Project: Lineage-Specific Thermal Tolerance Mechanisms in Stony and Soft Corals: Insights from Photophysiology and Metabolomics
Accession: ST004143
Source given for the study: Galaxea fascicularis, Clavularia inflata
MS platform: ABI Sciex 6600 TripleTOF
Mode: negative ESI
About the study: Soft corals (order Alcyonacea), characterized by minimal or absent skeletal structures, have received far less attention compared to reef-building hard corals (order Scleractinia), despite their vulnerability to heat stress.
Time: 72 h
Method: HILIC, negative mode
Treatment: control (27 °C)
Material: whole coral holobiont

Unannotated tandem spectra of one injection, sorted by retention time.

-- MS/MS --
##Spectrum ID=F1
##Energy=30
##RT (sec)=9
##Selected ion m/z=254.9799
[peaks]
mz:41.9996 int:3
mz:61.9892 int:6
mz:136.9391 int:15
mz:154.9462 int:100
mz:171.1408 int:11
mz:174.9426 int:4
mz:178.9794 int:4
mz:192.9017 int:6
mz:204.9058 int:9
mz:218.8797 int:25
mz:236.8985 int:22

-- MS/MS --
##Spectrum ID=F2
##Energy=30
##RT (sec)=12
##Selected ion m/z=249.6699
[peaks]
mz:61.9870 int:100

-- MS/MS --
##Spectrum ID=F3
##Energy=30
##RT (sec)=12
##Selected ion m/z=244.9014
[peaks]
mz:45.9925 int:6
mz:56.9957 int:10
mz:59.0143 int:16
mz:59.9861 int:12
mz:61.9892 int:61
mz:82.9755 int:32
mz:98.9484 int:9
mz:116.9286 int:49
mz:138.9146 int:15
mz:138.9425 int:100
mz:175.0377 int:12
mz:188.9400 int:38
mz:208.9394 int:32
mz:226.9523 int:33

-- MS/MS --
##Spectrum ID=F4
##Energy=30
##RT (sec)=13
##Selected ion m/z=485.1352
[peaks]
mz:360.8376 int:1
mz:400.8625 int:1
mz:423.2150 int:1
mz:448.8498 int:1
mz:485.1369 int:100

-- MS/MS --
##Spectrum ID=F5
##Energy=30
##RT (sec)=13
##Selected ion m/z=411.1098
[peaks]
mz:61.9894 int:4
mz:146.9739 int:1
mz:215.0488 int:3
mz:255.2301 int:3
mz:411.1047 int:100

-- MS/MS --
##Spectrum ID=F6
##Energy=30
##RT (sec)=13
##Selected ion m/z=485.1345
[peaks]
mz:212.0512 int:26
mz:400.8582 int:100
mz:440.7922 int:38
mz:466.8486 int:39
mz:466.8789 int:39

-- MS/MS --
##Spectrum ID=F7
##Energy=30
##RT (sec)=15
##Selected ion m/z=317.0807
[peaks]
mz:61.9886 int:100
mz:116.9265 int:8
mz:146.9662 int:95
mz:194.9062 int:6
mz:255.2309 int:4
mz:317.0847 int:23

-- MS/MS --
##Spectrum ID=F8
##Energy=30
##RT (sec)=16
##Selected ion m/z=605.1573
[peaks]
mz:146.9655 int:4
mz:231.9455 int:1
mz:603.2599 int:1
mz:605.1612 int:100

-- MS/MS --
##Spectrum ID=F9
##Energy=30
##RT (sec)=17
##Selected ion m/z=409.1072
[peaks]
mz:212.0439 int:1
mz:238.8414 int:1
mz:265.1494 int:1
mz:288.0797 int:2
mz:409.1078 int:100

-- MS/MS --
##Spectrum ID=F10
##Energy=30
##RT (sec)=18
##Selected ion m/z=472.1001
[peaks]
mz:61.9883 int:100
mz:248.9812 int:17
mz:409.0938 int:5

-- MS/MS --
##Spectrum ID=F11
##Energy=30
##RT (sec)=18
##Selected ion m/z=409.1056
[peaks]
mz:59.0130 int:1
mz:212.0489 int:1
mz:265.1511 int:1
mz:288.0830 int:2
mz:409.1069 int:100

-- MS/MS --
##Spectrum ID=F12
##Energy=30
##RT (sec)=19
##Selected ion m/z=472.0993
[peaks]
mz:61.9882 int:100
mz:248.9760 int:27
mz:248.9946 int:4
mz:301.9336 int:6

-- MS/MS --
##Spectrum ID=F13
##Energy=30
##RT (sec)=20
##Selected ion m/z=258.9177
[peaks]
mz:59.0139 int:11
mz:61.9901 int:96
mz:76.9680 int:47
mz:77.0393 int:39
mz:94.9804 int:100
mz:121.0280 int:32
mz:200.9695 int:14
mz:214.9192 int:57
mz:240.8941 int:61
mz:240.9166 int:68
mz:240.9420 int:76

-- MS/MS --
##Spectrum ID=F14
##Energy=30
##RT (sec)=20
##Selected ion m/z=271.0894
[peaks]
mz:61.9877 int:11
mz:79.9560 int:100
mz:80.9666 int:5
mz:141.1257 int:5
mz:245.0776 int:15
mz:259.1030 int:6

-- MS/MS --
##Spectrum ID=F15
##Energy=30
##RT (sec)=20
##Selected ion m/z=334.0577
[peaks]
mz:79.9547 int:100
mz:80.9666 int:8
mz:248.9788 int:20

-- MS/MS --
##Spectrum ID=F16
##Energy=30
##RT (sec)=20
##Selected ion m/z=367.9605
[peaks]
mz:61.9899 int:79
mz:79.9561 int:100
mz:80.9693 int:81
mz:96.9594 int:50
mz:114.9268 int:72

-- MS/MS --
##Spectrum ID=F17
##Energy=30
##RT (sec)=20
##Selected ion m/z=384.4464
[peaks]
mz:79.9602 int:4
mz:96.9609 int:26
mz:114.9264 int:100
mz:116.9248 int:35

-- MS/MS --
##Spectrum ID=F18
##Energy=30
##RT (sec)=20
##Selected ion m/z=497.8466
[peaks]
mz:80.9656 int:37
mz:96.9573 int:61
mz:96.9661 int:31
mz:114.9295 int:100
mz:116.9268 int:22
mz:433.0616 int:86

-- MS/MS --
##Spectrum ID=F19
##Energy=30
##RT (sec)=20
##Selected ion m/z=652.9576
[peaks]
mz:543.0388 int:6
mz:579.0116 int:38
mz:614.9861 int:45
mz:616.9943 int:100
mz:652.9628 int:76

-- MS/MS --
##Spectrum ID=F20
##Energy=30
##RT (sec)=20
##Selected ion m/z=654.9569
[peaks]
mz:545.0327 int:16
mz:581.0273 int:18
mz:583.0128 int:11
mz:616.9721 int:15
mz:618.9836 int:67
mz:654.9503 int:100

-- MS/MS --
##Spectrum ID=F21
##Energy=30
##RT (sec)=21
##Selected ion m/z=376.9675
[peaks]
mz:79.9569 int:100
mz:96.9654 int:55
mz:112.0346 int:89

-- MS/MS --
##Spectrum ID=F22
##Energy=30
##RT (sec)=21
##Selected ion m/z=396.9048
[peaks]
mz:59.0135 int:45
mz:96.9596 int:100
mz:98.9529 int:19
mz:114.9251 int:62
mz:116.9283 int:42
mz:280.0720 int:81
mz:324.0594 int:35

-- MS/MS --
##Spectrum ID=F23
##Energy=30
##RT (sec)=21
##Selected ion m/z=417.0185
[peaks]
mz:80.9634 int:48
mz:96.9595 int:66
mz:114.9275 int:100
mz:116.9185 int:43
mz:124.0400 int:15

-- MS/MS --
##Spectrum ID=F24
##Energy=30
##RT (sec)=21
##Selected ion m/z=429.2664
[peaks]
mz:79.9566 int:2
mz:80.9662 int:1
mz:429.2656 int:100

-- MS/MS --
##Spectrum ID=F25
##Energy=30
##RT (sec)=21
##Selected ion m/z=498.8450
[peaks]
mz:96.9617 int:52
mz:114.9264 int:100
mz:116.9224 int:88
mz:158.9346 int:44
mz:248.0611 int:55
mz:402.8683 int:94

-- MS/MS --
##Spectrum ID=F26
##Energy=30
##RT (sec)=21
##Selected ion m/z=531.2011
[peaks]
mz:156.0608 int:2
mz:156.0690 int:1
mz:427.2495 int:1
mz:451.2403 int:10
mz:531.2032 int:100

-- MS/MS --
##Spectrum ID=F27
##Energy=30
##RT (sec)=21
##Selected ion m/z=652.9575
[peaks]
mz:112.0405 int:4
mz:435.4215 int:5
mz:545.0419 int:17
mz:580.9974 int:19
mz:614.9886 int:9
mz:616.9738 int:43
mz:616.9930 int:15
mz:652.9603 int:100

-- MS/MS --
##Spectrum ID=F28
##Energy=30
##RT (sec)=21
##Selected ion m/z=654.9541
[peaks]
mz:112.0364 int:17
mz:123.0111 int:19
mz:202.0148 int:17
mz:248.0571 int:100
mz:378.9383 int:14
mz:517.2375 int:12
mz:545.0288 int:12
mz:547.0406 int:20
mz:581.0114 int:31
mz:583.0281 int:38
mz:617.0015 int:24
mz:618.9684 int:32
mz:618.9989 int:82
mz:654.9619 int:84

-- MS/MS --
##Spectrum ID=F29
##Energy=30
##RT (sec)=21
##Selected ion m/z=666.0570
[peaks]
mz:666.0596 int:100

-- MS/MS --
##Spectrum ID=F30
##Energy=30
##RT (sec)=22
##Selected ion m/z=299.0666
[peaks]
mz:65.9988 int:14
mz:79.9566 int:8
mz:112.0376 int:15
mz:146.0208 int:11
mz:174.0179 int:6
mz:186.0191 int:7
mz:198.0331 int:8
mz:199.0271 int:21
mz:200.0290 int:15
mz:200.0426 int:7
mz:225.0348 int:6
mz:244.0293 int:29
mz:271.0522 int:7
mz:272.0540 int:100

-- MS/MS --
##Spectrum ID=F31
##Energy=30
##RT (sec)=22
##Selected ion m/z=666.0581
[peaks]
mz:663.9414 int:1
mz:666.0603 int:100

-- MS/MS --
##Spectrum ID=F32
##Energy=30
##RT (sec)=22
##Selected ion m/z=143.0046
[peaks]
mz:69.9753 int:100

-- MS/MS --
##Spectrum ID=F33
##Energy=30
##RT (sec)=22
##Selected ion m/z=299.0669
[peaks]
mz:65.9984 int:41
mz:112.0388 int:29
mz:146.0266 int:12
mz:148.9573 int:9
mz:154.0257 int:10
mz:174.0165 int:20
mz:199.0239 int:43
mz:200.0337 int:74
mz:223.0155 int:19
mz:224.0177 int:20
mz:225.0306 int:26
mz:244.0250 int:58
mz:271.0524 int:27
mz:272.0526 int:100

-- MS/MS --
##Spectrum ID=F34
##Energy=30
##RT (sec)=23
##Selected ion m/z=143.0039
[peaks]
mz:69.9760 int:100

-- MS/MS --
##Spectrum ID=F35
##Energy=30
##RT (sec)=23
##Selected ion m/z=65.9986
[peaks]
mz:65.9995 int:100

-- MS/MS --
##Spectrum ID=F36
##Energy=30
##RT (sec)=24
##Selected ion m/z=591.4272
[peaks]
mz:307.1573 int:2
mz:335.1866 int:1
mz:591.4267 int:100

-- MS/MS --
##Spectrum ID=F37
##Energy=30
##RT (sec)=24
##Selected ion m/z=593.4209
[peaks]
mz:309.1507 int:1
mz:337.1819 int:1
mz:593.4241 int:100

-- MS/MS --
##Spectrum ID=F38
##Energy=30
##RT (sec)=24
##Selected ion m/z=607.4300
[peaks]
mz:323.1675 int:1
mz:351.1795 int:1
mz:593.4279 int:1
mz:607.4373 int:100

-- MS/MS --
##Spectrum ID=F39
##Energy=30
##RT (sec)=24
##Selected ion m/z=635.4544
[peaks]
mz:351.1807 int:1
mz:379.2143 int:1
mz:607.4262 int:1
mz:607.4431 int:1
mz:635.4536 int:100

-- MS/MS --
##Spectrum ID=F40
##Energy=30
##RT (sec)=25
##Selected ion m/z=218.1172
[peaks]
mz:65.9989 int:47
mz:69.9767 int:14
mz:71.9713 int:95
mz:115.9623 int:27
mz:117.0208 int:4
mz:137.0972 int:3
mz:143.0042 int:5
mz:144.0081 int:4
mz:144.9998 int:100
mz:149.0606 int:67
mz:164.0834 int:64
mz:165.0902 int:5
mz:173.0107 int:13

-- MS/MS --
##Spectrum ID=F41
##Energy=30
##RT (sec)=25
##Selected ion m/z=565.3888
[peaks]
mz:309.1524 int:4
mz:565.3922 int:100

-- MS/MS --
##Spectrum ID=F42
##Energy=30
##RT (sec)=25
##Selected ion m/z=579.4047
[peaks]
mz:323.1671 int:3
mz:579.4075 int:100

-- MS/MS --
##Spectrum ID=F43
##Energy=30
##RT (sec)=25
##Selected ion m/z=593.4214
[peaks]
mz:309.1517 int:1
mz:337.1828 int:1
mz:579.4095 int:1
mz:593.4238 int:100

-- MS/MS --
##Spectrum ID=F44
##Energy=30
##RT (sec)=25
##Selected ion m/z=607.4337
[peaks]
mz:323.1672 int:2
mz:593.4231 int:2
mz:605.5084 int:1
mz:607.4384 int:100

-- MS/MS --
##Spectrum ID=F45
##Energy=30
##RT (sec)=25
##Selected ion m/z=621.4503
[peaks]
mz:337.1800 int:1
mz:607.4326 int:2
mz:621.4556 int:100

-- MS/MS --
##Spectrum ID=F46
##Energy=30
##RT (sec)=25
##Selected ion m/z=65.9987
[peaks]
mz:65.9995 int:100

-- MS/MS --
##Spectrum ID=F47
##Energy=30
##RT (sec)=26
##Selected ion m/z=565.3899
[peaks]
mz:309.1508 int:3
mz:565.3922 int:100

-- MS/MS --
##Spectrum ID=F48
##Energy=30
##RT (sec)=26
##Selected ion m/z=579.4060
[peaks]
mz:323.1654 int:3
mz:565.3918 int:1
mz:579.4062 int:100

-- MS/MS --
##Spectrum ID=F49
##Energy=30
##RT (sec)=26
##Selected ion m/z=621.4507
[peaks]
mz:337.1817 int:1
mz:579.4090 int:3
mz:621.4541 int:100

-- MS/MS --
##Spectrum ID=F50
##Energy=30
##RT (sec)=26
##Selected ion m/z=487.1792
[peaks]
mz:65.9984 int:11
mz:112.0397 int:100
mz:124.0399 int:5
mz:138.0550 int:21
mz:159.0553 int:57
mz:203.0446 int:4
mz:219.0765 int:5
mz:249.0857 int:10
mz:265.1154 int:9
mz:370.1372 int:35
mz:416.1856 int:9

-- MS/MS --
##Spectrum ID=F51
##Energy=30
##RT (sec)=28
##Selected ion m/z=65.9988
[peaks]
mz:65.9997 int:100

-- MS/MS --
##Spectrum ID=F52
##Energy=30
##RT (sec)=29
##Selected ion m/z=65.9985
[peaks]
mz:65.9998 int:100

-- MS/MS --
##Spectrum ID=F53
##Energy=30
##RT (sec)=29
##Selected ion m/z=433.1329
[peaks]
mz:41.9994 int:32
mz:57.9935 int:14
mz:91.0295 int:12
mz:112.0384 int:42
mz:122.9965 int:100
mz:133.0049 int:34
mz:151.0514 int:78
mz:156.0653 int:10
mz:190.0473 int:13
mz:262.0754 int:13
mz:265.1182 int:22
mz:277.0594 int:18
mz:317.0782 int:14
mz:433.1334 int:10

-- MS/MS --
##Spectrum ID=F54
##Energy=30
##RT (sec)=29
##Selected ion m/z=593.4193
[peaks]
mz:152.0347 int:1
mz:242.0682 int:1
mz:309.1521 int:1
mz:337.1788 int:1
mz:593.4238 int:100

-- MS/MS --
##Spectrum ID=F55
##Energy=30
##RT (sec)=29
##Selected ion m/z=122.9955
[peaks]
mz:123.0025 int:100

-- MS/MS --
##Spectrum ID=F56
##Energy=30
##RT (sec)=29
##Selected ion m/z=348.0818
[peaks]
mz:41.9985 int:24
mz:126.0332 int:13
mz:133.0014 int:21
mz:137.0261 int:15
mz:143.0034 int:13
mz:148.0007 int:13
mz:151.9955 int:16
mz:154.0281 int:20
mz:155.0324 int:16
mz:180.0259 int:97
mz:205.0404 int:22
mz:221.0316 int:20
mz:227.0550 int:100
mz:250.0621 int:16

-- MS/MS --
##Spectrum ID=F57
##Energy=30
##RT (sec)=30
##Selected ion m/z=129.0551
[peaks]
mz:69.0031 int:100

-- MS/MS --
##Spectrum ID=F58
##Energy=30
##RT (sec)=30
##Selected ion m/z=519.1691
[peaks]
mz:112.0399 int:5
mz:122.9960 int:4
mz:124.0402 int:28
mz:126.0555 int:6
mz:133.0033 int:4
mz:156.0658 int:100
mz:180.0300 int:15
mz:226.0707 int:16

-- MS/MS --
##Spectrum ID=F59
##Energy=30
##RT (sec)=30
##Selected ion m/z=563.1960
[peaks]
mz:124.0396 int:14
mz:156.0658 int:100

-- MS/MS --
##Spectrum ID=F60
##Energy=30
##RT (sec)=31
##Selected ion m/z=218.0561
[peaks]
mz:41.9983 int:23
mz:64.0189 int:13
mz:65.9992 int:25
mz:71.9721 int:29
mz:105.0076 int:22
mz:106.0145 int:19
mz:118.0256 int:39
mz:119.0247 int:31
mz:126.9038 int:100
mz:134.0125 int:81
mz:145.0142 int:31
mz:164.0862 int:19
mz:173.0154 int:34
mz:191.0530 int:15
